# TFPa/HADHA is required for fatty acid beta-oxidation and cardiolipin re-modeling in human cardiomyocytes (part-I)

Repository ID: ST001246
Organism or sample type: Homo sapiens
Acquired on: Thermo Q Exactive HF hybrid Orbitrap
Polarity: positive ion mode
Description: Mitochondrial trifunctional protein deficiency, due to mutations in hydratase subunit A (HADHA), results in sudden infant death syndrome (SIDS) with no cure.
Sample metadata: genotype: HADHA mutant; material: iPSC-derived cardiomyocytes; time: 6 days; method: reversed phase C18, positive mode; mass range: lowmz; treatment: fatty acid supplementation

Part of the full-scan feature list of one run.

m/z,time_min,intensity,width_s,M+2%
258.279,1.17,3.0e5,3,-
399.250,1.17,1.6e5,2,-
124.087,1.18,3.8e5,56,-
298.274,1.19,1.2e6,2,-
320.256,1.19,6.4e5,2,-
343.332,1.19,6.0e5,2,-
129.102,1.19,4.2e5,9,-
373.306,1.19,2.4e5,3,-
398.305,1.19,2.3e5,2,-
548.335,1.19,1.8e5,2,-
530.288,1.20,1.9e6,2,5
552.270,1.20,3.0e5,2,-
466.352,1.20,1.7e5,2,-
284.295,1.20,4.7e5,3,-
247.227,1.20,3.7e5,3,-
196.161,1.20,2.1e5,9,-
264.253,1.20,1.8e5,2,-
340.184,1.20,1.7e5,2,-
296.258,1.21,5.1e5,3,-
400.305,1.22,1.8e5,2,-
444.332,1.22,1.8e5,2,-
356.279,1.22,1.7e5,3,-
572.227,1.23,2.1e5,3,-
371.240,1.23,2.0e5,4,-
300.992,1.23,1.6e5,2,-
488.274,1.24,1.7e6,2,-
322.271,1.24,1.4e6,2,-
496.339,1.24,9.8e5,2,-
282.279,1.24,8.6e5,2,-
510.257,1.24,7.0e5,3,-
298.347,1.24,2.5e5,2,-
464.306,1.24,1.7e5,2,-
135.084,1.24,1.6e5,5,-
550.245,1.24,1.6e5,2,-
156.113,1.24,8.2e5,58,-
298.274,1.26,1.8e6,5,-
434.169,1.26,3.7e5,2,-
389.112,1.27,3.9e5,3,20
411.094,1.27,3.6e5,3,20
172.133,1.27,2.0e5,5,-
